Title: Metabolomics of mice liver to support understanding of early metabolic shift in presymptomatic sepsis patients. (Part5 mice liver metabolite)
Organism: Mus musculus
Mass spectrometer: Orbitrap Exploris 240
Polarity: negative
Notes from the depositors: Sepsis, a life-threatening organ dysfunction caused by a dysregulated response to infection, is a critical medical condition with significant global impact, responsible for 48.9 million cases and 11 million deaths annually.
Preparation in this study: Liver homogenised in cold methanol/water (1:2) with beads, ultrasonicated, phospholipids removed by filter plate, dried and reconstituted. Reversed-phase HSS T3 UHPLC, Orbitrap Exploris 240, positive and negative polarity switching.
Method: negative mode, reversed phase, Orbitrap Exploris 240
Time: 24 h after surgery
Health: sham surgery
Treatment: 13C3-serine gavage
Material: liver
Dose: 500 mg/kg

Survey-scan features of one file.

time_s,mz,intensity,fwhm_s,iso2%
61,102.989,7.9e4,3,-
61,154.933,7.1e4,3,-
61,274.879,6.6e4,3,-
61,100.914,5.7e4,3,-
61,188.894,5.6e4,3,-
61,182.859,5.3e4,3,-
61,244.964,5.3e4,3,-
61,420.889,4.9e4,3,-
61,389.886,4.7e4,3,-
61,276.914,4.7e4,3,-
61,278.874,4.5e4,3,-
61,317.886,4.4e4,4,-
61,190.891,4.3e4,2,-
61,102.911,4.0e4,3,-
61,277.877,3.7e4,11,-
62,179.936,2.3e5,52,-
62,136.872,2.2e5,4,-
62,168.836,2.2e5,3,-
62,172.830,1.9e5,4,-
62,233.931,1.9e5,56,-
62,134.875,1.8e5,4,-
62,129.936,1.4e5,6,-
62,178.865,9.1e4,4,-
62,220.909,8.1e4,38,-
62,138.869,5.6e4,4,-
62,85.947,4.8e4,6,-
62,161.926,4.3e4,5,-
62,140.868,3.7e4,3,-
62,100.934,1.0e5,6,-
62,173.926,6.6e4,5,-
62,103.920,5.6e4,57,-
63,226.966,6.3e4,3,-
63,152.978,4.9e4,3,-
64,131.083,2.1e5,3,-
64,281.073,9.6e4,2,-
64,84.991,6.0e4,3,-
65,180.879,2.4e5,4,-
65,327.010,2.2e5,3,-
65,248.918,1.7e5,2,-
65,384.851,8.5e4,3,-
